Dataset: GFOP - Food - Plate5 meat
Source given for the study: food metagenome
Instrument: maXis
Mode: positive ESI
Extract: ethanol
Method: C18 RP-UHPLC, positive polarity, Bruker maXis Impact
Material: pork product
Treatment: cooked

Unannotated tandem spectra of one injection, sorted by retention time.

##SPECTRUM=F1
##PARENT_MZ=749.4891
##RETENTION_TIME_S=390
#mz,Relative intensity
89.062,0.05
133.087,0.16
155.145,0.04
177.116,0.05
199.172,1.00
200.176,0.12
END

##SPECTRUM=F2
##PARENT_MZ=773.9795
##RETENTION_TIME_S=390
#mz,Relative intensity
89.062,0.09
133.088,0.16
177.113,0.11
199.172,1.00
200.176,0.15
END

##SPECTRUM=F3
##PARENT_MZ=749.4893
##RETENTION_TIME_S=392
#mz,Relative intensity
89.062,0.08
133.088,0.15
155.143,0.07
177.114,0.09
199.172,1.00
200.175,0.11
227.205,0.13
337.112,0.09
361.280,0.04
437.199,0.11
END

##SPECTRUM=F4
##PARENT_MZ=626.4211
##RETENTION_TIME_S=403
#mz,Relative intensity
199.172,1.00
200.176,0.13
623.041,0.28
624.043,0.07
END

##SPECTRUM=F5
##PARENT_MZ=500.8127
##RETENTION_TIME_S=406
#mz,Relative intensity
89.062,0.05
133.088,0.06
155.145,0.04
195.004,0.05
199.172,1.00
200.176,0.12
337.276,0.14
361.277,0.06
439.230,0.07
457.241,0.51
458.244,0.20
473.205,0.09
474.208,0.05
END

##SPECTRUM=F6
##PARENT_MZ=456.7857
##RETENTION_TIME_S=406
#mz,Relative intensity
133.085,0.04
199.172,1.00
200.176,0.14
END

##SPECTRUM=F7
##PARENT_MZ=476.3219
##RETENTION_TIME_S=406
#mz,Relative intensity
263.241,0.04
306.284,0.19
337.279,1.00
338.282,0.18
END

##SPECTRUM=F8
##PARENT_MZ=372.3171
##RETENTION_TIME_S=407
#mz,Relative intensity
85.031,1.00
109.104,0.05
144.104,0.31
211.209,0.11
313.245,0.23
372.316,0.83
END

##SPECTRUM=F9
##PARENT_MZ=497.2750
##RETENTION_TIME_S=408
#mz,Relative intensity
98.986,0.08
119.088,0.21
121.103,0.10
129.057,0.18
131.089,0.09
133.104,0.15
199.172,0.58
203.181,0.18
269.230,0.09
287.240,0.09
330.284,0.38
361.280,1.00
457.240,0.26
473.207,0.16
END

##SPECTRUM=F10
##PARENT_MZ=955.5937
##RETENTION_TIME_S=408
#mz,Relative intensity
133.089,0.08
227.203,0.24
306.286,0.08
337.279,0.76
338.283,0.16
460.288,0.21
478.301,1.00
479.305,0.31
502.301,0.09
520.348,0.20
951.598,0.14
952.058,0.08
952.608,0.29
953.615,0.08
END

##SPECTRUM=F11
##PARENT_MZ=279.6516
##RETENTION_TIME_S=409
#mz,Relative intensity
104.109,0.52
112.993,0.27
125.001,0.25
131.004,0.17
136.933,0.30
154.944,0.21
162.949,0.16
172.955,0.22
180.959,0.25
184.076,1.00
190.966,0.10
198.972,0.30
210.971,0.11
216.981,0.24
END

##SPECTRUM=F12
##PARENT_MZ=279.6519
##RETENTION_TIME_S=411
#mz,Relative intensity
104.109,0.46
112.992,0.34
125.003,0.21
131.003,0.21
133.067,0.39
136.932,0.27
149.013,0.18
154.945,0.24
162.950,0.16
172.953,0.23
180.962,0.28
184.075,1.00
198.971,0.29
216.982,0.32
END

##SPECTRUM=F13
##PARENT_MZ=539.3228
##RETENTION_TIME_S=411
#mz,Relative intensity
86.099,0.05
104.109,0.30
125.002,0.07
184.076,1.00
227.204,0.08
483.258,0.13
526.335,0.04
END

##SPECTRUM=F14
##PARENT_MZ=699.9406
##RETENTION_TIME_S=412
#mz,Relative intensity
89.061,0.10
133.088,0.17
177.114,0.07
227.204,1.00
228.206,0.14
437.242,0.05
481.267,0.05
END

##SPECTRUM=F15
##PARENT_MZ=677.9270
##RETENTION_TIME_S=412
#mz,Relative intensity
89.062,0.08
133.088,0.18
177.115,0.06
183.178,0.04
227.204,1.00
228.207,0.14
287.153,0.05
437.240,0.06
481.270,0.04
675.405,0.04
END

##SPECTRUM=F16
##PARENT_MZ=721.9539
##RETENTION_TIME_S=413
#mz,Relative intensity
89.062,0.08
133.087,0.17
177.114,0.07
227.204,1.00
228.207,0.14
437.242,0.04
481.270,0.05
END

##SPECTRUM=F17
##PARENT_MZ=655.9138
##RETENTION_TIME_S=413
#mz,Relative intensity
89.062,0.09
133.088,0.14
177.115,0.06
183.178,0.04
227.204,1.00
228.207,0.15
437.243,0.04
481.270,0.04
END

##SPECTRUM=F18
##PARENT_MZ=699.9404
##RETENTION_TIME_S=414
#mz,Relative intensity
89.062,0.09
133.088,0.18
177.114,0.06
227.204,1.00
228.207,0.15
437.243,0.04
481.269,0.05
END

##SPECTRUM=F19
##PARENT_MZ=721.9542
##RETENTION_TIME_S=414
#mz,Relative intensity
89.062,0.08
133.088,0.19
177.114,0.07
227.204,1.00
228.207,0.14
END

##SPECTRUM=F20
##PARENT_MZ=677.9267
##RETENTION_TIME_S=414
#mz,Relative intensity
89.062,0.07
133.088,0.16
177.115,0.06
227.204,1.00
228.208,0.14
END

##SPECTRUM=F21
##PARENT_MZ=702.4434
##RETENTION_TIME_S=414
#mz,Relative intensity
89.062,0.07
133.088,0.14
177.114,0.05
227.204,1.00
228.207,0.19
437.242,0.05
481.267,0.05
699.413,0.26
699.912,0.20
700.414,0.09
END

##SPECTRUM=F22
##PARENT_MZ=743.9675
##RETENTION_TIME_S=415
#mz,Relative intensity
89.062,0.07
133.088,0.18
177.113,0.07
227.204,1.00
228.207,0.15
END

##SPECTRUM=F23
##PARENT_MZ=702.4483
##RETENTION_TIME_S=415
#mz,Relative intensity
89.062,0.07
133.088,0.14
177.116,0.05
227.204,1.00
228.207,0.16
699.412,0.27
699.916,0.19
700.413,0.10
END

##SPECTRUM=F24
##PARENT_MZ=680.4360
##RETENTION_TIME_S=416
#mz,Relative intensity
89.062,0.06
133.088,0.15
177.115,0.04
227.205,1.00
228.208,0.15
677.400,0.29
677.900,0.17
678.400,0.09
END

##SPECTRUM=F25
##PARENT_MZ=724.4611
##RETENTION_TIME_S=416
#mz,Relative intensity
89.062,0.07
133.088,0.13
177.116,0.06
227.205,1.00
228.208,0.16
481.271,0.04
721.426,0.27
721.928,0.18
722.428,0.09
END

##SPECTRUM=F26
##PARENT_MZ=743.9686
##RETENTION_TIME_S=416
#mz,Relative intensity
89.062,0.07
133.088,0.16
177.115,0.07
227.205,1.00
228.208,0.16
END

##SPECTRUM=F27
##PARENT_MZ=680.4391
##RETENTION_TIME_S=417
#mz,Relative intensity
89.062,0.06
133.089,0.13
177.116,0.05
227.205,1.00
228.208,0.17
677.402,0.24
677.904,0.17
678.404,0.10
END

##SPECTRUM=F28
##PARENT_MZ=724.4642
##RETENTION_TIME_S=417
#mz,Relative intensity
89.062,0.06
133.089,0.14
177.116,0.05
227.205,1.00
228.209,0.16
721.428,0.24
721.931,0.18
722.431,0.08
END

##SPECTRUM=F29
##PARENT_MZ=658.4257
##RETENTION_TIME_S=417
#mz,Relative intensity
89.062,0.05
133.089,0.13
177.116,0.05
227.205,1.00
228.209,0.15
655.388,0.25
655.889,0.17
656.390,0.08
END

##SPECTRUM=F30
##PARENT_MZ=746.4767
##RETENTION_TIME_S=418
#mz,Relative intensity
89.062,0.07
133.089,0.13
177.115,0.05
227.205,1.00
228.208,0.17
743.442,0.23
743.944,0.16
744.444,0.09
END

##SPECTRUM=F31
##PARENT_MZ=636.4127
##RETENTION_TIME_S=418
#mz,Relative intensity
89.062,0.07
133.089,0.12
177.116,0.04
227.205,1.00
228.209,0.16
633.374,0.24
633.876,0.16
634.378,0.08
END

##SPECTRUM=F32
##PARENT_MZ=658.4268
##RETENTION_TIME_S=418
#mz,Relative intensity
89.062,0.07
133.089,0.13
227.206,1.00
228.209,0.16
655.388,0.24
655.890,0.16
656.391,0.06
END

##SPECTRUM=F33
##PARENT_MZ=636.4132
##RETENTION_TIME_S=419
#mz,Relative intensity
89.062,0.06
133.089,0.14
177.115,0.04
227.205,1.00
228.209,0.17
633.374,0.24
633.877,0.15
634.378,0.07
END

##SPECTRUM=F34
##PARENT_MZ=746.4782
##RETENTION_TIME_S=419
#mz,Relative intensity
89.062,0.07
133.089,0.13
177.115,0.05
227.205,1.00
228.208,0.16
743.443,0.23
743.944,0.17
744.444,0.10
END

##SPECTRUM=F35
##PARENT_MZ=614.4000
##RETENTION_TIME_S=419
#mz,Relative intensity
89.062,0.07
133.088,0.12
177.116,0.04
227.205,1.00
228.209,0.17
611.360,0.20
611.865,0.11
612.363,0.06
END

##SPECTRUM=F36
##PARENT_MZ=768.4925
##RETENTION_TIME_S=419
#mz,Relative intensity
89.063,0.06
133.089,0.14
177.115,0.06
227.205,1.00
228.208,0.17
765.456,0.21
765.958,0.18
766.458,0.09
END

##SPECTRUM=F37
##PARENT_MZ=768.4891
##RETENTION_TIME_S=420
#mz,Relative intensity
89.062,0.06
133.089,0.13
177.115,0.05
227.205,1.00
228.208,0.16
765.454,0.21
765.957,0.16
766.457,0.08
END

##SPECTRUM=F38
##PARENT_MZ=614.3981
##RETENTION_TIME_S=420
#mz,Relative intensity
89.062,0.07
133.088,0.13
227.205,1.00
228.208,0.18
611.360,0.18
611.861,0.12
612.360,0.06
END

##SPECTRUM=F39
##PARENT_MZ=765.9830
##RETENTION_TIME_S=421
#mz,Relative intensity
89.063,0.06
133.088,0.15
177.115,0.06
227.205,1.00
228.208,0.16
END

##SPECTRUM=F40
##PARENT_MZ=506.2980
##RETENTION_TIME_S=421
#mz,Relative intensity
81.072,0.06
95.088,0.09
121.103,0.05
133.102,0.05
135.120,0.05
184.075,0.06
227.206,0.18
306.288,0.05
332.303,0.25
363.296,1.00
364.299,0.24
365.276,0.71
366.276,0.19
504.353,0.06
END

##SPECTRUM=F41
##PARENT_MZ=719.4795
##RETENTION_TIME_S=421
#mz,Relative intensity
89.062,0.05
133.088,0.12
177.115,0.05
227.205,1.00
228.208,0.13
END

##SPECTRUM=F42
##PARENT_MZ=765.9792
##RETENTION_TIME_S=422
#mz,Relative intensity
89.062,0.07
133.088,0.14
177.114,0.06
227.204,1.00
228.207,0.15
END

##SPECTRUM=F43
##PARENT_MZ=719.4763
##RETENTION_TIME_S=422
#mz,Relative intensity
89.062,0.04
133.087,0.13
177.115,0.07
227.203,1.00
228.207,0.15
END

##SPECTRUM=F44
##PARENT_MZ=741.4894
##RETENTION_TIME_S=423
#mz,Relative intensity
89.062,0.06
133.088,0.12
177.115,0.05
227.204,1.00
228.207,0.14
END

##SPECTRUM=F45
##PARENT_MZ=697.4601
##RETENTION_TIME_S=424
#mz,Relative intensity
89.061,0.05
133.087,0.12
177.114,0.04
227.203,1.00
228.206,0.13
END

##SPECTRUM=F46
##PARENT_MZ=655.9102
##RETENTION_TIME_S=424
#mz,Relative intensity
89.061,0.05
133.087,0.11
227.202,1.00
228.205,0.12
END

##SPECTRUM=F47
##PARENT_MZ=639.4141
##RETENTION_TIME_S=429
#mz,Relative intensity
89.062,0.01
133.086,0.01
184.079,0.01
227.203,0.13
228.204,0.02
255.233,0.01
265.167,0.01
475.208,0.01
636.366,0.01
637.379,0.01
639.414,1.00
END

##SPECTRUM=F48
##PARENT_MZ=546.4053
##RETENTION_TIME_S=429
#mz,Relative intensity
89.061,0.39
133.087,1.00
134.089,0.09
147.083,0.10
177.114,0.22
184.074,0.32
209.119,0.43
210.122,0.07
227.202,0.36
273.227,0.08
335.260,0.13
475.219,0.13
485.273,0.24
544.344,0.12
END

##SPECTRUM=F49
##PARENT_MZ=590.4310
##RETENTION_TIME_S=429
#mz,Relative intensity
85.103,0.05
89.061,0.36
121.067,0.05
133.087,1.00
134.092,0.07
147.080,0.11
175.095,0.07
177.113,0.31
209.120,0.37
221.140,0.09
227.202,0.62
228.205,0.07
291.238,0.05
335.258,0.24
END

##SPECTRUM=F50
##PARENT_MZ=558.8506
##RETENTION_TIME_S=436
#mz,Relative intensity
133.087,0.06
227.202,1.00
228.206,0.17
END

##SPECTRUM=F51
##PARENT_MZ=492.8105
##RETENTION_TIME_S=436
#mz,Relative intensity
89.061,0.05
133.086,0.05
227.202,1.00
228.206,0.15
END

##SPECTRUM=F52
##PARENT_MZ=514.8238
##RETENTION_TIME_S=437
#mz,Relative intensity
89.061,0.05
133.086,0.05
227.202,1.00
228.205,0.16
END

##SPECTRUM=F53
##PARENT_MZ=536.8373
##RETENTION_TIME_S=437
#mz,Relative intensity
89.061,0.05
133.086,0.08
227.202,1.00
228.206,0.14
END

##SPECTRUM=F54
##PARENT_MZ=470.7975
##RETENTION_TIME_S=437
#mz,Relative intensity
133.086,0.05
227.202,1.00
228.205,0.16
END

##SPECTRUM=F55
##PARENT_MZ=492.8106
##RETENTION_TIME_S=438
#mz,Relative intensity
85.101,0.05
89.060,0.05
133.087,0.04
155.011,0.14
155.074,0.04
184.075,0.07
227.202,1.00
228.205,0.16
339.293,0.13
END

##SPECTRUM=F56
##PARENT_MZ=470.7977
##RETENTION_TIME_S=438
#mz,Relative intensity
85.103,0.05
89.061,0.07
99.045,0.08
174.075,0.09
227.202,1.00
228.205,0.11
470.793,0.09
END

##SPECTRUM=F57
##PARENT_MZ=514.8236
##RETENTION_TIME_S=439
#mz,Relative intensity
133.090,0.06
155.010,0.08
173.022,0.07
177.113,0.04
183.079,0.04
227.202,1.00
228.207,0.15
233.189,0.04
255.235,0.06
265.255,0.05
339.232,0.04
339.291,0.44
340.293,0.74
341.300,0.05
END

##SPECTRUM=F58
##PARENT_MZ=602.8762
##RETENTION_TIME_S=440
#mz,Relative intensity
89.061,0.04
133.087,0.08
227.202,1.00
228.205,0.16
END

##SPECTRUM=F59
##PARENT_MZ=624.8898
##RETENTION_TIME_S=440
#mz,Relative intensity
227.201,0.35
228.205,0.05
540.009,0.10
558.018,0.04
622.033,1.00
623.036,0.16
END

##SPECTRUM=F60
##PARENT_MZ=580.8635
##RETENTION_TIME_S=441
#mz,Relative intensity
133.087,0.06
227.202,1.00
228.205,0.15
END

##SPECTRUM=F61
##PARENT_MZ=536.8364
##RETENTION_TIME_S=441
#mz,Relative intensity
133.086,0.05
227.202,1.00
228.205,0.15
END

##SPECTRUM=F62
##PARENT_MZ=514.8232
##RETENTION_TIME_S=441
#mz,Relative intensity
133.086,0.05
227.202,1.00
228.205,0.15
END

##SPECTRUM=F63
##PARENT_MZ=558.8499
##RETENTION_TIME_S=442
#mz,Relative intensity
89.061,0.05
133.087,0.06
227.202,1.00
228.205,0.16
END

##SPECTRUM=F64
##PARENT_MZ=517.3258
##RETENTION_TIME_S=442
#mz,Relative intensity
227.201,1.00
228.204,0.16
514.291,0.09
514.794,0.09
515.296,0.04
END

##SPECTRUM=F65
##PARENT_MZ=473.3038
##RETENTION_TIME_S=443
#mz,Relative intensity
227.202,1.00
228.205,0.16
470.266,0.12
470.767,0.08
END

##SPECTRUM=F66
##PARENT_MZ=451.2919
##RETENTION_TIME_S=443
#mz,Relative intensity
89.061,0.04
227.202,1.00
228.205,0.18
448.251,0.13
448.754,0.12
END

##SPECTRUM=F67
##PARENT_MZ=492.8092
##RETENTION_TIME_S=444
#mz,Relative intensity
89.061,0.04
133.086,0.04
227.202,1.00
228.204,0.12
END

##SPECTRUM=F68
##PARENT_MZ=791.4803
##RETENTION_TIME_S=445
#mz,Relative intensity
89.060,0.01
133.087,0.03
177.114,0.01
184.074,0.10
227.201,0.16
228.205,0.06
229.210,0.01
255.232,0.09
256.237,0.01
791.481,1.00
END

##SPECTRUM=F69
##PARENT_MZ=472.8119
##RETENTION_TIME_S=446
#mz,Relative intensity
133.086,0.05
227.201,1.00
228.205,0.15
END

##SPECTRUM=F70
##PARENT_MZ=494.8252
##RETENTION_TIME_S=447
#mz,Relative intensity
133.087,0.05
227.201,1.00
228.204,0.18
493.315,0.27
END

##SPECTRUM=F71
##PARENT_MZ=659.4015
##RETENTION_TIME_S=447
#mz,Relative intensity
87.044,0.05
89.062,0.15
133.086,0.21
177.112,0.06
211.205,0.05
227.201,0.90
228.204,0.17
255.233,1.00
256.235,0.16
305.159,0.06
437.237,0.05
481.273,0.04
657.371,0.09
659.399,0.99
END

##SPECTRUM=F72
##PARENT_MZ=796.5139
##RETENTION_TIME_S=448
#mz,Relative intensity
89.060,0.03
133.086,0.05
184.074,0.10
227.201,0.06
228.205,0.04
229.209,0.01
255.232,0.32
256.235,0.05
793.485,0.03
796.514,1.00
END

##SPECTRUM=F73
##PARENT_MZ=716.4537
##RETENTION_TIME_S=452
#mz,Relative intensity
89.061,0.06
133.087,0.11
177.112,0.05
184.075,0.05
255.232,1.00
256.235,0.18
713.418,0.28
713.920,0.21
714.422,0.09
END

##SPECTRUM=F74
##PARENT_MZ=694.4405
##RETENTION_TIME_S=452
#mz,Relative intensity
89.061,0.07
133.086,0.13
177.113,0.05
227.201,0.44
255.232,1.00
256.236,0.18
691.406,0.25
691.908,0.19
692.407,0.10
END

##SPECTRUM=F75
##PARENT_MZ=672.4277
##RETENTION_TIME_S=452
#mz,Relative intensity
89.061,0.06
133.086,0.13
177.112,0.05
255.232,1.00
256.236,0.18
669.391,0.26
669.893,0.20
670.392,0.09
END

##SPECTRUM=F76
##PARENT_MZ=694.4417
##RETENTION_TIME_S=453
#mz,Relative intensity
89.061,0.06
133.086,0.14
177.113,0.05
227.201,0.31
255.232,1.00
256.236,0.20
691.405,0.25
691.906,0.21
692.409,0.09
END

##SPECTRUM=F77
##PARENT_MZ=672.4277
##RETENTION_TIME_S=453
#mz,Relative intensity
89.061,0.05
133.086,0.13
177.114,0.05
211.207,0.04
255.232,1.00
256.236,0.20
669.391,0.30
669.894,0.19
670.394,0.09
END

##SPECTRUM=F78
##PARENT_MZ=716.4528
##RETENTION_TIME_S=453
#mz,Relative intensity
133.087,0.11
184.074,0.05
255.232,1.00
256.236,0.18
713.417,0.27
713.920,0.22
714.419,0.09
END

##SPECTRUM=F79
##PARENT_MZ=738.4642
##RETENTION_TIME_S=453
#mz,Relative intensity
89.061,0.05
133.087,0.11
177.113,0.05
227.201,0.04
255.232,1.00
256.236,0.20
735.431,0.26
735.932,0.19
736.433,0.10
END

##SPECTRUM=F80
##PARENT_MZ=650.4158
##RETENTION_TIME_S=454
#mz,Relative intensity
89.061,0.05
133.086,0.11
227.200,0.11
255.232,1.00
256.236,0.19
647.377,0.27
647.881,0.18
648.381,0.09
END

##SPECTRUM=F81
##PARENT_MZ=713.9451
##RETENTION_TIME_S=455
#mz,Relative intensity
133.085,0.10
171.138,0.04
177.112,0.05
184.073,0.05
255.232,1.00
256.236,0.16
END

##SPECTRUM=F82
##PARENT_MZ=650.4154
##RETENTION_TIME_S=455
#mz,Relative intensity
133.086,0.10
255.232,1.00
256.236,0.19
647.378,0.27
647.879,0.18
648.381,0.08
END

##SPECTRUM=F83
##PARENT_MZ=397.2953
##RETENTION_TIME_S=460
#mz,Relative intensity
85.102,0.07
89.060,0.13
93.071,0.08
121.065,1.00
122.068,0.08
133.086,0.12
135.080,0.05
147.080,0.14
149.096,0.05
165.091,0.32
209.116,0.07
247.205,0.33
271.153,0.11
291.232,0.08
END

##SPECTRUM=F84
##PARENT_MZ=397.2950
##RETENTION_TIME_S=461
#mz,Relative intensity
85.102,0.07
89.060,0.13
93.070,0.10
121.065,1.00
122.068,0.10
133.086,0.11
135.081,0.05
147.080,0.13
165.091,0.36
209.118,0.05
247.205,0.30
248.208,0.05
271.154,0.14
291.232,0.07
END

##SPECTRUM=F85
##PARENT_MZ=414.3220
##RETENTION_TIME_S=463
#mz,Relative intensity
85.102,0.07
89.060,0.12
121.065,1.00
122.068,0.09
133.086,0.21
147.081,0.13
149.096,0.06
165.091,0.47
209.117,0.10
227.129,0.08
247.205,0.29
248.209,0.06
271.154,0.40
291.233,0.14
END

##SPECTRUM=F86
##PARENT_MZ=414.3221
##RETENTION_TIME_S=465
#mz,Relative intensity
85.101,0.07
89.060,0.16
93.071,0.08
121.065,1.00
122.069,0.10
133.086,0.17
147.080,0.14
165.091,0.44
166.095,0.10
209.117,0.09
247.204,0.26
271.154,0.37
272.156,0.07
291.230,0.11
END

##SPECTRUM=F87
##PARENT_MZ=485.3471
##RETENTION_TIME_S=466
#mz,Relative intensity
89.060,0.36
121.065,1.00
133.086,0.32
135.081,0.14
147.080,0.17
149.097,0.20
165.089,0.34
166.094,0.12
209.116,0.18
247.205,0.83
248.211,0.17
291.231,0.36
292.236,0.13
315.180,0.19
END

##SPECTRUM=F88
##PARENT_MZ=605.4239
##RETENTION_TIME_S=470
#mz,Relative intensity
89.061,0.02
121.068,0.01
133.085,0.04
165.094,0.01
184.074,0.02
255.230,0.02
261.221,0.03
283.262,0.01
305.248,0.03
307.263,0.01
309.277,0.01
447.259,0.01
587.413,0.01
605.422,1.00
END

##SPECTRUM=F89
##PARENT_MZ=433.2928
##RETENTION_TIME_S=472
#mz,Relative intensity
112.049,0.01
142.061,0.01
155.068,0.02
293.136,0.02
430.323,0.19
431.325,0.05
433.292,1.00
END

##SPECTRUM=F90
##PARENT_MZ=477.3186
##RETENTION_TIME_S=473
#mz,Relative intensity
186.085,0.01
199.091,0.01
337.161,0.01
474.347,0.20
475.350,0.06
477.319,1.00
END

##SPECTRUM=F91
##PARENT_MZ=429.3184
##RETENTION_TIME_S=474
#mz,Relative intensity
89.061,0.01
121.065,0.03
122.068,0.01
142.059,0.01
147.079,0.01
165.089,0.01
261.220,0.01
271.150,0.02
293.133,0.01
429.318,1.00
END
